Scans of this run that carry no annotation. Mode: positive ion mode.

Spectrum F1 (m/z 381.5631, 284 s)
[217.104 <100>; 295.145 <96>; 94.963 <91>; 240.231 <89>; 193.074 <87>; 324.259 <82>; 343.199 <82>; 374.206 <79>; 293.183 <77>; 363.227 <68>]

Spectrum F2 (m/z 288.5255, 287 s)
[286.295 <100>; 242.110 <72>; 124.927 <62>; 194.970 <57>; 135.115 <56>; 204.868 <55>; 160.131 <53>; 106.088 <51>; 269.218 <51>; 231.129 <50>]

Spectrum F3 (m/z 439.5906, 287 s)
[437.253 <100>; 408.984 <70>; 249.191 <64>; 437.221 <62>; 363.948 <60>; 301.222 <56>; 114.099 <55>; 343.952 <55>; 437.678 <52>; 261.203 <51>]

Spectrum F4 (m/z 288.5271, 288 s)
[227.167 <100>; 255.963 <90>; 128.893 <85>; 158.129 <81>; 273.214 <81>; 207.023 <80>; 168.979 <75>; 188.126 <75>; 286.291 <75>; 272.256 <71>]

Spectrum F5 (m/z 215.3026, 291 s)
[105.055 <100>; 174.992 <59>; 185.098 <58>; 184.114 <56>; 162.908 <55>; 187.125 <51>; 188.991 <51>; 175.032 <49>; 107.943 <48>; 134.113 <45>]

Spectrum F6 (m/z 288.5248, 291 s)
[89.868 <100>; 268.260 <90>; 252.142 <71>; 95.868 <69>; 135.115 <69>; 160.130 <68>; 213.107 <68>; 155.119 <54>; 249.181 <51>; 143.080 <50>]

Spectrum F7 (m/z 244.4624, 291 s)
[129.036 <100>; 129.113 <92>; 181.079 <90>; 183.995 <81>; 189.040 <76>; 225.064 <70>; 225.151 <59>; 98.007 <56>; 226.173 <15>; 198.769 <10>]

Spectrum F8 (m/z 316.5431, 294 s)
[280.263 <100>; 281.267 <19>; 250.254 <18>; 298.272 <12>; 262.250 <11>; 299.269 <10>; 278.248 <9>; 299.302 <9>; 197.192 <8>; 229.065 <7>]

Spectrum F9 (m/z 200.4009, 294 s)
[109.942 <100>; 111.112 <71>; 195.840 <71>; 158.968 <70>; 155.112 <68>; 109.101 <67>; 134.999 <65>; 115.976 <63>; 146.949 <60>; 170.085 <60>]

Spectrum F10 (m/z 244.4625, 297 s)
[203.066 <100>; 130.927 <97>; 201.894 <95>; 148.000 <89>; 107.087 <87>; 160.129 <55>; 185.079 <47>]

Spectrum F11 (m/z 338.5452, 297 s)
[229.036 <100>; 244.988 <91>; 269.186 <86>; 179.037 <67>; 232.045 <63>; 301.879 <63>; 278.171 <60>; 298.037 <60>; 232.821 <56>; 189.087 <37>]

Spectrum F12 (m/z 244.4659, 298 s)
[113.961 <100>; 102.058 <96>; 201.903 <96>; 160.963 <78>; 151.004 <69>; 107.970 <59>; 131.009 <37>]

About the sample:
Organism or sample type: Homo sapiens
Mass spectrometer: maXis
Preparation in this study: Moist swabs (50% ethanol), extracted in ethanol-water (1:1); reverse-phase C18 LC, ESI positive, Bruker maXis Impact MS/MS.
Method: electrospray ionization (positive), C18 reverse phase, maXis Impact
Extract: ethanol-water (1:1)
Material: skin swab
Clinical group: healthy
Project: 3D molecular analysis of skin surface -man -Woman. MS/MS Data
